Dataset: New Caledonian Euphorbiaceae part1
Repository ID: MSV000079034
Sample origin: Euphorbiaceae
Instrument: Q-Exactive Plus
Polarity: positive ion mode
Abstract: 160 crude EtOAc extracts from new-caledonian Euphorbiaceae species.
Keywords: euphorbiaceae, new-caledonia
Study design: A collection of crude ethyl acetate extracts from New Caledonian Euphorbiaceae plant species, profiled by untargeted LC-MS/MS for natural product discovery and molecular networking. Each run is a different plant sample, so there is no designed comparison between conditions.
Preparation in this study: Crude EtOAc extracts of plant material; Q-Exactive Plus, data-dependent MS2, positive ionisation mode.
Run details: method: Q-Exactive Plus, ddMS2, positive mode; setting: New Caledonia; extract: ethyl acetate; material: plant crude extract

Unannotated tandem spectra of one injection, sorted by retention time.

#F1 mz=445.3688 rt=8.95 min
Vs > 60 %: 69.0706, 83.0862, 139.0756
S 25–60 %: 57.0707, 71.0863, 81.0706, 95.0861, 97.1017, 107.0861, 109.1016, 111.1171, 165.0549, 165.0912
M 5–25 %: 55.0550, 85.1018, 93.0705, 121.1014, 177.0917

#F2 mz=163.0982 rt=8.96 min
Vs > 60 %: 54.0347, 81.0454, 122.0718, 163.0984
S 25–60 %: 136.0872
M 5–25 %: 64.0146, 95.0610, 107.0860, 121.0645, 140.0822
W ≤ 5 %: 97.0765, 123.0796

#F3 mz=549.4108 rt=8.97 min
Vs > 60 %: 93.0706, 105.0705, 107.0861, 119.0861, 121.1017, 145.1016
S 25–60 %: 81.0706, 95.0862, 109.1018, 131.0858, 133.1017, 143.0858, 147.1170, 157.1015, 159.1170, 171.1168, 173.1328
M 5–25 %: 183.1171

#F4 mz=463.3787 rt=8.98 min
Vs > 60 %: 177.0916
S 25–60 %: 57.0709, 69.0707, 71.0863, 83.0861, 95.0861, 97.1019, 137.0605, 139.0760, 151.0760, 165.0551, 165.0913, 179.0710, 217.1230, 445.3700
M 5–25 %: 81.0707, 85.1021, 203.1069

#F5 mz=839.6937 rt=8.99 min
Vs > 60 %: 165.0914
M 5–25 %: 69.0707, 268.1828, 393.3162
W ≤ 5 %: 166.0947

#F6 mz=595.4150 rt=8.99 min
Vs > 60 %: 93.0706, 107.0861, 119.0861, 121.1017, 131.0859, 145.1016
S 25–60 %: 81.0706, 95.0862, 105.0705, 109.1017, 133.1017, 143.0860, 147.1172, 157.1016, 159.1172, 171.1172, 173.1329, 199.1489

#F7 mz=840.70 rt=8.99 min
Vs > 60 %: 165.0914
M 5–25 %: 69.0707, 166.0947, 268.1827, 393.3162
W ≤ 5 %: 269.1869

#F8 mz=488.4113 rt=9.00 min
Vs > 60 %: 165.0915
M 5–25 %: 57.0708, 71.0863, 85.1019, 149.0965, 166.0948, 177.0915, 191.1074
W ≤ 5 %: 60.0453, 81.0706, 205.1228

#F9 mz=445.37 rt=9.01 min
Vs > 60 %: 165.0914
S 25–60 %: 57.0707, 69.0707, 71.0863, 81.0706, 83.0862, 95.0862, 97.1018, 139.0757, 178.0992, 203.1073
M 5–25 %: 55.0551, 85.1019, 109.1018, 111.1173, 137.0601, 151.0757, 177.0914

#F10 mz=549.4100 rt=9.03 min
Vs > 60 %: 93.0705, 107.0861, 119.0860, 121.1016, 145.1015
S 25–60 %: 81.0706, 95.0861, 105.0705, 109.1019, 131.0859, 133.1016, 143.0860, 157.1015, 159.1173, 171.1171, 173.1326
M 5–25 %: 91.0547, 183.1176

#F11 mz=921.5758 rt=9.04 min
Vs > 60 %: 565.2465
S 25–60 %: 537.2515, 549.2519, 583.2565, 593.2413, 625.2673
M 5–25 %: 493.2235, 509.2177, 519.2403, 533.2194, 555.2651, 566.2492, 575.2301, 582.2484, 584.2624, 594.2439, 626.2695, 643.2778

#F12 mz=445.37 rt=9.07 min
Vs > 60 %: 165.0906
S 25–60 %: 57.0704, 69.0703, 71.0860, 83.0858, 97.1013
M 5–25 %: 55.0548, 81.0702, 85.1014, 95.0857, 109.1013, 137.0593, 139.0749, 149.0954, 151.0750, 177.0905, 193.0854, 203.1060
